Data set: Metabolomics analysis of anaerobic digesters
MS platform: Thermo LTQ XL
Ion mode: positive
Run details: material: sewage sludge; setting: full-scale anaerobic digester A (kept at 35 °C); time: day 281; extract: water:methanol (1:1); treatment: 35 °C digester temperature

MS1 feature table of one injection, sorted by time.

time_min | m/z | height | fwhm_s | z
12.58 | 286.107 | 4.6e4 | 20 | -
12.58 | 268.098 | 3.8e4 | 10 | -
12.58 | 324.077 | 2.0e4 | 23 | -
12.58 | 241.049 | 9.2e3 | 13 | -
12.58 | 166.113 | 7.8e3 | 17 | -
12.59 | 164.107 | 4.3e4 | 4 | -
12.59 | 114.091 | 1.5e4 | 14 | -
12.61 | 217.104 | 1.4e4 | 20 | -
12.61 | 384.025 | 1.1e4 | 13 | -
12.61 | 193.142 | 1.0e4 | 40 | -
12.62 | 449.216 | 3.1e4 | 42 | -
12.62 | 164.106 | 2.7e4 | 11 | -
12.62 | 207.159 | 1.2e4 | 6 | -
12.64 | 158.985 | 1.1e4 | 7 | -
12.64 | 480.280 | 1.1e4 | 4 | -
12.64 | 546.398 | 9.6e3 | 9 | -
12.64 | 306.264 | 9.4e3 | 23 | -
12.65 | 165.109 | 7.7e4 | 14 | -
12.65 | 96.922 | 3.5e4 | 15 | -
12.67 | 100.112 | 7.9e3 | 7 | -
12.68 | 324.060 | 1.4e4 | 42 | -
12.70 | 82.026 | 1.4e4 | 19 | -
12.70 | 310.098 | 1.1e4 | 18 | -
12.70 | 146.099 | 7.9e3 | 6 | -
12.71 | 170.128 | 3.2e4 | 36 | -
12.71 | 146.018 | 1.1e4 | 14 | -
12.71 | 390.099 | 1.1e4 | 25 | -
12.72 | 118.086 | 3.5e4 | 29 | -
12.72 | 286.097 | 1.7e4 | 20 | -
12.72 | 286.128 | 1.6e4 | 20 | -
12.72 | 286.254 | 8.0e3 | 23 | -
12.74 | 420.279 | 1.1e4 | 10 | -
12.75 | 123.091 | 2.2e5 | 36 | -
12.80 | 286.123 | 2.8e4 | 16 | -
12.80 | 77.071 | 2.6e4 | 7 | -
12.83 | 320.094 | 9.6e3 | 12 | -
12.84 | 288.119 | 2.0e4 | 6 | -
12.84 | 459.137 | 1.0e4 | 10 | -
12.84 | 391.225 | 8.6e3 | 4 | -
12.86 | 158.912 | 1.1e4 | 28 | -
12.87 | 327.070 | 1.2e4 | 7 | -
12.87 | 508.331 | 1.0e4 | 26 | -
12.89 | 268.096 | 5.7e4 | 8 | 1
12.89 | 171.149 | 5.0e4 | 80 | -
12.89 | 458.637 | 1.8e4 | 9 | -
12.89 | 183.047 | 1.5e4 | 7 | -
12.89 | 288.202 | 1.5e4 | 30 | -
12.89 | 217.049 | 1.3e4 | 6 | -
12.89 | 362.025 | 1.2e4 | 42 | -
12.89 | 256.964 | 1.0e4 | 10 | -
12.89 | 234.917 | 1.0e4 | 26 | -
12.89 | 261.087 | 9.9e3 | 10 | -
12.90 | 289.113 | 1.8e4 | 14 | -
12.90 | 286.128 | 1.6e4 | 15 | -
12.90 | 286.130 | 1.2e4 | 11 | -
12.90 | 61.047 | 9.5e3 | 22 | -
12.92 | 267.172 | 8.2e3 | 13 | -
12.93 | 165.109 | 1.3e5 | 17 | 1
12.95 | 464.305 | 1.1e4 | 15 | -
12.96 | 123.091 | 2.9e5 | 11 | -
12.96 | 81.987 | 6.2e4 | 15 | -
12.96 | 326.068 | 6.0e4 | 13 | -
12.98 | 551.354 | 1.5e4 | 36 | -
12.98 | 391.283 | 9.3e3 | 9 | -
12.98 | 274.273 | 9.0e3 | 21 | -
12.99 | 309.098 | 6.3e4 | 15 | -
13.01 | 112.895 | 3.8e4 | 27 | -
13.01 | 164.114 | 2.1e4 | 9 | -
13.01 | 82.026 | 1.2e4 | 28 | -
13.02 | 286.103 | 1.8e4 | 6 | -
13.02 | 398.001 | 1.2e4 | 20 | -
13.02 | 324.079 | 9.0e3 | 5 | -
13.04 | 114.892 | 1.4e4 | 21 | -
13.04 | 414.320 | 1.3e4 | 40 | -
13.04 | 151.096 | 1.1e4 | 42 | -
13.04 | 163.132 | 9.0e3 | 11 | -
13.04 | 122.945 | 7.9e3 | 8 | -
13.05 | 366.054 | 1.2e4 | 29 | -
13.05 | 305.157 | 9.3e3 | 26 | -
13.07 | 268.098 | 2.6e4 | 10 | -
13.07 | 204.141 | 2.3e4 | 20 | -
13.08 | 123.091 | 3.1e5 | 6 | -
13.08 | 286.120 | 4.3e4 | 43 | -
13.08 | 286.107 | 4.0e4 | 22 | -
13.08 | 310.099 | 1.1e4 | 5 | -
13.08 | 168.122 | 9.8e3 | 14 | -
13.11 | 146.093 | 1.6e4 | 9 | -
13.13 | 104.992 | 3.8e5 | 13 | -
13.14 | 192.141 | 1.0e5 | 69 | -
13.14 | 326.067 | 6.0e4 | 29 | -
13.14 | 81.987 | 4.5e4 | 4 | -
13.14 | 165.116 | 8.8e3 | 20 | -
13.15 | 286.099 | 1.5e4 | 35 | -
13.15 | 146.018 | 1.4e4 | 25 | -
13.15 | 306.263 | 1.0e4 | 34 | -
13.15 | 146.099 | 8.9e3 | 25 | -
13.17 | 286.123 | 2.4e4 | 10 | -
13.17 | 117.113 | 1.4e4 | 45 | -
13.17 | 464.305 | 1.0e4 | 10 | -
13.17 | 243.287 | 9.1e3 | 5 | -
13.18 | 101.071 | 5.0e4 | 30 | -
13.21 | 241.049 | 9.7e3 | 15 | -
13.23 | 326.067 | 5.5e4 | 23 | -
13.23 | 611.354 | 1.4e4 | 50 | -
13.23 | 151.096 | 1.3e4 | 8 | -
13.23 | 402.046 | 1.2e4 | 60 | -
13.23 | 217.104 | 1.1e4 | 26 | -
13.23 | 455.346 | 1.0e4 | 14 | -
13.24 | 546.399 | 1.5e4 | 33 | -
13.24 | 83.060 | 8.7e3 | 8 | -
13.26 | 123.091 | 3.5e5 | 10 | -
13.26 | 309.098 | 4.4e4 | 4 | -
13.26 | 568.332 | 9.8e3 | 8 | -
13.27 | 81.987 | 6.3e4 | 9 | -
13.27 | 286.128 | 1.3e4 | 8 | -
13.27 | 386.072 | 9.7e3 | 6 | -
13.27 | 199.180 | 9.4e3 | 11 | -
13.27 | 60.057 | 9.4e3 | 21 | -
13.27 | 193.142 | 8.3e3 | 5 | -
13.29 | 305.157 | 1.3e4 | 17 | -
13.29 | 164.079 | 1.1e4 | 35 | -
13.29 | 420.279 | 1.1e4 | 19 | -
13.29 | 164.140 | 1.1e4 | 36 | -
13.29 | 391.284 | 1.0e4 | 8 | -
13.32 | 61.047 | 1.2e4 | 21 | -
13.33 | 309.098 | 3.5e4 | 6 | -
13.36 | 123.091 | 3.5e5 | 6 | -
13.36 | 165.109 | 1.7e5 | 26 | -
13.36 | 96.921 | 2.9e4 | 23 | -
13.36 | 414.321 | 1.4e4 | 16 | -
13.36 | 80.947 | 9.9e3 | 8 | -
13.38 | 309.098 | 3.5e4 | 16 | -
13.38 | 176.139 | 3.3e4 | 26 | -
13.38 | 391.284 | 1.5e4 | 7 | -
13.38 | 464.305 | 1.2e4 | 15 | -
13.38 | 274.274 | 1.1e4 | 18 | -
13.38 | 158.985 | 1.0e4 | 19 | -
13.39 | 192.141 | 1.0e5 | 59 | -
13.39 | 118.086 | 5.4e4 | 41 | -
13.39 | 286.099 | 1.2e4 | 12 | -
13.39 | 243.287 | 1.2e4 | 16 | -
13.39 | 455.347 | 1.2e4 | 18 | -
13.39 | 370.295 | 1.1e4 | 12 | -
13.39 | 146.099 | 1.1e4 | 11 | -
13.39 | 64.017 | 1.0e4 | 10 | -
13.39 | 124.086 | 9.9e3 | 32 | -
13.42 | 289.113 | 1.4e4 | 33 | -
13.42 | 240.015 | 1.0e4 | 8 | -
13.44 | 158.996 | 9.0e4 | 22 | -
13.44 | 96.921 | 2.3e4 | 12 | -
13.44 | 114.091 | 1.4e4 | 26 | -
13.45 | 165.109 | 2.1e5 | 8 | -
13.45 | 88.075 | 1.0e5 | 50 | -
13.45 | 112.895 | 2.9e4 | 21 | -
13.45 | 65.019 | 1.7e4 | 16 | -
13.45 | 114.892 | 9.1e3 | 16 | -
13.47 | 286.129 | 9.7e3 | 7 | -
13.48 | 123.091 | 4.0e5 | 38 | -
13.48 | 81.987 | 6.1e4 | 44 | -
13.48 | 326.068 | 3.2e4 | 11 | -
13.50 | 178.125 | 5.4e4 | 52 | -
13.50 | 60.063 | 2.4e4 | 30 | -
13.50 | 212.086 | 1.3e4 | 60 | -
13.51 | 398.002 | 9.0e3 | 6 | -
13.51 | 286.083 | 8.1e3 | 12 | -
13.52 | 74.096 | 1.5e5 | 44 | -
13.52 | 288.117 | 1.6e4 | 14 | -
13.52 | 193.142 | 9.4e3 | 12 | -
13.54 | 165.109 | 2.2e5 | 4 | -
13.54 | 105.042 | 3.2e4 | 10 | -
13.54 | 64.016 | 1.3e4 | 6 | -
13.55 | 140.001 | 3.4e5 | 10 | -
13.55 | 325.073 | 4.2e4 | 7 | -
13.55 | 124.095 | 1.2e4 | 11 | -
13.55 | 214.083 | 7.8e3 | 12 | -
13.57 | 98.975 | 2.1e4 | 4 | -
13.58 | 131.117 | 1.2e5 | 15 | -
13.58 | 151.096 | 1.2e4 | 31 | -
13.58 | 282.013 | 1.0e4 | 5 | -
13.60 | 551.355 | 1.3e4 | 23 | -
13.60 | 181.982 | 8.7e3 | 7 | -
13.61 | 278.955 | 5.9e4 | 40 | -
13.61 | 277.477 | 9.1e3 | 15 | -
13.63 | 218.033 | 4.0e5 | 8 | -
13.63 | 262.041 | 1.3e4 | 4 | -
13.63 | 307.488 | 1.1e4 | 9 | -
13.63 | 355.945 | 1.0e4 | 6 | -
13.64 | 180.978 | 2.4e5 | 23 | -
13.64 | 284.084 | 1.2e4 | 45 | -
13.67 | 384.082 | 4.1e4 | 53 | -
13.67 | 286.106 | 1.9e4 | 36 | -
13.67 | 139.990 | 1.2e4 | 13 | -
13.67 | 261.047 | 1.1e4 | 8 | -
13.69 | 200.019 | 5.1e4 | 10 | -
13.69 | 98.975 | 4.9e4 | 12 | -
13.69 | 200.018 | 4.6e4 | 17 | -
13.69 | 256.951 | 1.1e4 | 6 | -
13.69 | 512.930 | 1.1e4 | 16 | -
13.69 | 391.284 | 1.0e4 | 11 | -
13.69 | 200.012 | 1.0e4 | 6 | -
13.70 | 178.125 | 3.9e4 | 40 | -
13.70 | 146.099 | 1.3e4 | 12 | -
13.70 | 183.061 | 1.2e4 | 20 | -
13.70 | 168.122 | 8.5e3 | 15 | -
13.72 | 287.116 | 1.4e5 | 30 | -
13.72 | 356.472 | 9.9e3 | 12 | -
13.72 | 420.970 | 9.5e3 | 9 | -
13.72 | 199.941 | 8.9e3 | 12 | -
13.72 | 164.129 | 8.8e3 | 6 | -
13.73 | 158.984 | 2.1e4 | 10 | -
13.73 | 96.921 | 1.9e4 | 15 | -
13.73 | 309.098 | 1.7e4 | 6 | -
13.73 | 200.015 | 1.3e4 | 7 | -
13.73 | 496.955 | 1.2e4 | 19 | -
13.73 | 146.094 | 9.1e3 | 10 | -
13.73 | 98.000 | 8.9e3 | 26 | -
13.75 | 274.274 | 1.3e4 | 23 | -
13.75 | 82.026 | 1.1e4 | 52 | -
13.75 | 139.988 | 1.1e4 | 12 | -
13.75 | 480.279 | 1.0e4 | 44 | -
13.75 | 232.928 | 7.9e3 | 12 | -
13.76 | 240.999 | 8.9e4 | 107 | -
13.76 | 338.967 | 8.2e4 | 45 | -
13.76 | 222.005 | 8.0e4 | 44 | -
13.76 | 105.042 | 2.5e4 | 14 | -
13.76 | 242.087 | 2.0e4 | 8 | -
13.76 | 143.994 | 1.6e4 | 12 | -
13.76 | 260.196 | 1.5e4 | 10 | -
13.76 | 257.968 | 1.5e4 | 19 | -
13.76 | 436.944 | 1.4e4 | 37 | -
13.76 | 310.091 | 1.3e4 | 36 | -
13.76 | 66.149 | 1.2e4 | 110 | -
13.76 | 197.960 | 9.4e3 | 17 | -
13.76 | 82.970 | 8.0e3 | 28 | -
13.78 | 196.955 | 1.5e4 | 4 | -
13.78 | 324.061 | 1.1e4 | 29 | -
13.78 | 200.105 | 8.4e3 | 22 | -
13.81 | 79.991 | 1.3e4 | 6 | -
13.81 | 223.010 | 9.2e3 | 28 | -
13.82 | 164.120 | 1.6e4 | 18 | -
13.84 | 98.975 | 2.9e4 | 5 | -
13.84 | 309.098 | 1.9e4 | 14 | -
13.84 | 167.110 | 1.0e4 | 13 | -
13.84 | 508.331 | 9.6e3 | 20 | -
13.85 | 420.971 | 1.4e4 | 10 | -
13.85 | 192.052 | 1.2e4 | 15 | -
13.85 | 165.115 | 1.1e4 | 9 | -
13.85 | 391.224 | 8.0e3 | 12 | -
13.87 | 176.139 | 2.7e4 | 59 | -
13.87 | 164.140 | 1.5e4 | 14 | -
13.87 | 114.091 | 1.5e4 | 36 | -
13.87 | 194.697 | 1.3e4 | 36 | -
13.87 | 269.101 | 8.0e3 | 11 | -
13.88 | 260.196 | 1.2e4 | 27 | -
13.88 | 164.096 | 1.1e4 | 10 | -
13.88 | 282.013 | 9.9e3 | 7 | -
13.90 | 158.996 | 3.8e5 | 12 | -
13.91 | 268.097 | 2.7e4 | 16 | -
13.91 | 305.087 | 1.3e4 | 5 | -
13.91 | 139.990 | 1.1e4 | 24 | -
13.91 | 139.988 | 1.0e4 | 6 | -
13.91 | 290.512 | 8.8e3 | 12 | -
13.91 | 256.939 | 7.8e3 | 11 | -
13.92 | 77.071 | 1.9e4 | 31 | -
13.92 | 60.057 | 1.2e4 | 16 | -
13.92 | 200.032 | 1.2e4 | 9 | -
13.92 | 449.216 | 9.6e3 | 19 | -
13.94 | 200.018 | 3.9e4 | 7 | -
13.94 | 286.108 | 2.5e4 | 13 | -
13.94 | 158.985 | 2.2e4 | 24 | -
13.94 | 200.014 | 1.2e4 | 5 | -
13.94 | 356.939 | 9.0e3 | 4 | -
13.94 | 98.000 | 9.0e3 | 15 | -
13.95 | 146.094 | 2.7e4 | 22 | -
13.95 | 124.094 | 1.9e4 | 29 | -
13.95 | 546.399 | 1.6e4 | 30 | -
13.95 | 262.042 | 1.6e4 | 17 | -
13.95 | 455.347 | 1.3e4 | 21 | -
13.97 | 98.975 | 4.2e4 | 7 | -
13.97 | 325.072 | 3.5e4 | 17 | -
13.97 | 256.948 | 2.0e4 | 33 | -
13.97 | 164.079 | 1.4e4 | 17 | -
13.97 | 268.103 | 1.4e4 | 13 | -
13.97 | 177.007 | 1.2e4 | 28 | -
13.97 | 199.001 | 1.2e4 | 29 | -
13.97 | 163.132 | 1.1e4 | 5 | -
13.97 | 306.263 | 9.2e3 | 7 | -
13.98 | 146.093 | 2.6e4 | 12 | -
14.00 | 181.981 | 1.1e4 | 30 | -
14.00 | 289.113 | 8.9e3 | 19 | -
14.01 | 164.079 | 1.7e4 | 17 | -
14.01 | 164.140 | 1.6e4 | 28 | -
14.01 | 166.112 | 1.4e4 | 24 | -
14.01 | 277.104 | 9.7e3 | 6 | -
14.03 | 326.068 | 3.3e4 | 23 | -
14.03 | 77.071 | 1.8e4 | 11 | -
14.03 | 307.488 | 1.2e4 | 6 | -
14.04 | 183.061 | 1.3e4 | 7 | -
14.04 | 166.116 | 9.7e3 | 5 | -
14.04 | 305.087 | 8.4e3 | 8 | -
14.06 | 165.109 | 2.9e5 | 28 | -
14.06 | 136.940 | 1.5e5 | 8 | -
14.06 | 117.113 | 1.1e4 | 40 | -
14.07 | 158.996 | 3.8e5 | 5 | -
14.07 | 355.944 | 8.0e3 | 14 | -
14.09 | 325.072 | 3.9e4 | 12 | -
14.09 | 112.895 | 2.2e4 | 20 | -
14.09 | 358.367 | 9.7e3 | 12 | -
14.09 | 59.062 | 9.3e3 | 4 | -
14.10 | 261.047 | 1.1e4 | 14 | -
14.12 | 197.960 | 9.7e3 | 4 | -
14.13 | 104.107 | 2.6e4 | 36 | -
14.13 | 240.015 | 1.6e4 | 27 | -
14.13 | 551.354 | 1.1e4 | 23 | -
14.13 | 199.180 | 1.0e4 | 7 | -
14.13 | 200.063 | 8.1e3 | 10 | -
14.15 | 139.991 | 1.4e4 | 11 | -
14.15 | 124.086 | 7.7e3 | 12 | -
14.16 | 180.978 | 1.9e5 | 22 | -
14.16 | 200.018 | 4.8e4 | 16 | 1
14.16 | 218.974 | 8.2e3 | 17 | -
14.18 | 165.109 | 2.8e5 | 8 | -
14.18 | 136.940 | 1.4e5 | 38 | -
14.18 | 105.042 | 2.2e4 | 23 | -
14.18 | 191.022 | 1.2e4 | 24 | -
14.18 | 301.984 | 1.1e4 | 17 | -
14.19 | 287.116 | 1.0e5 | 70 | -
14.19 | 98.975 | 3.8e4 | 17 | -
14.19 | 200.031 | 1.4e4 | 9 | -
14.19 | 309.099 | 9.8e3 | 15 | -
14.22 | 232.929 | 1.3e4 | 8 | -
14.22 | 256.954 | 1.3e4 | 7 | -
14.22 | 572.942 | 1.1e4 | 14 | -
14.22 | 274.273 | 1.0e4 | 7 | -
14.24 | 165.109 | 2.7e5 | 4 | -
14.24 | 166.116 | 9.6e3 | 7 | -
14.25 | 213.934 | 1.6e4 | 20 | -
14.25 | 200.010 | 1.1e4 | 26 | -
14.25 | 217.105 | 1.1e4 | 7 | -
14.25 | 508.332 | 9.5e3 | 9 | -
14.27 | 118.086 | 2.4e4 | 29 | -
14.27 | 200.041 | 1.6e4 | 31 | -
14.27 | 130.058 | 1.1e4 | 20 | -
14.27 | 109.076 | 1.1e4 | 8 | -
14.27 | 196.954 | 1.1e4 | 5 | -
14.27 | 98.965 | 8.3e3 | 17 | -
14.27 | 267.172 | 8.1e3 | 6 | -
14.28 | 356.472 | 9.1e3 | 8 | -
14.28 | 199.001 | 8.5e3 | 9 | -
14.30 | 158.012 | 2.5e5 | 46 | -
14.30 | 177.007 | 9.5e3 | 12 | -
14.31 | 101.071 | 4.9e4 | 114 | -
14.31 | 98.975 | 3.9e4 | 5 | -
14.31 | 307.488 | 1.2e4 | 11 | -
14.31 | 512.930 | 8.9e3 | 12 | -
14.33 | 286.120 | 2.8e4 | 11 | -
14.33 | 96.921 | 1.3e4 | 30 | -
14.33 | 420.279 | 1.1e4 | 6 | -
14.34 | 59.061 | 2.9e4 | 5 | -
14.34 | 325.073 | 2.1e4 | 18 | -
14.34 | 151.096 | 1.6e4 | 25 | -
14.34 | 143.994 | 1.1e4 | 26 | -
14.34 | 112.896 | 1.0e4 | 8 | -
14.34 | 208.557 | 9.2e3 | 20 | -
14.35 | 200.018 | 3.3e4 | 12 | 1
14.35 | 286.106 | 1.2e4 | 17 | -
14.35 | 64.014 | 8.6e3 | 12 | -
14.35 | 197.960 | 8.2e3 | 11 | -
14.37 | 164.106 | 5.8e4 | 12 | -
14.37 | 201.072 | 4.8e4 | 17 | -
14.37 | 268.098 | 2.1e4 | 25 | -
14.37 | 309.098 | 1.1e4 | 23 | -
14.37 | 303.067 | 1.0e4 | 6 | -
14.37 | 223.010 | 8.9e3 | 9 | -
14.38 | 204.053 | 1.1e4 | 13 | -
14.38 | 206.027 | 9.6e3 | 9 | -
14.40 | 185.046 | 3.3e4 | 18 | -
14.40 | 203.040 | 1.5e4 | 20 | -
14.40 | 267.172 | 1.2e4 | 12 | -
14.41 | 165.050 | 1.8e5 | 18 | -
14.41 | 342.034 | 1.4e4 | 18 | -
14.41 | 82.026 | 1.1e4 | 22 | -
14.41 | 193.143 | 8.7e3 | 14 | -
14.41 | 225.022 | 8.6e3 | 6 | -
14.43 | 300.024 | 2.4e4 | 12 | -
14.43 | 266.036 | 1.7e4 | 8 | -
14.43 | 177.006 | 1.4e4 | 5 | -
14.43 | 284.011 | 1.4e4 | 19 | -
14.43 | 114.091 | 1.3e4 | 10 | -
14.43 | 458.997 | 1.1e4 | 8 | -
14.43 | 303.005 | 9.7e3 | 11 | -
14.43 | 153.090 | 9.4e3 | 8 | -
14.44 | 183.061 | 1.8e5 | 17 | -
14.44 | 175.118 | 2.4e4 | 20 | -
14.44 | 322.990 | 2.2e4 | 13 | -
14.44 | 114.091 | 1.9e4 | 9 | -
14.44 | 398.976 | 1.6e4 | 29 | -
14.44 | 225.072 | 1.4e4 | 21 | -
14.44 | 180.974 | 1.4e4 | 14 | -
14.44 | 146.094 | 1.3e4 | 9 | -
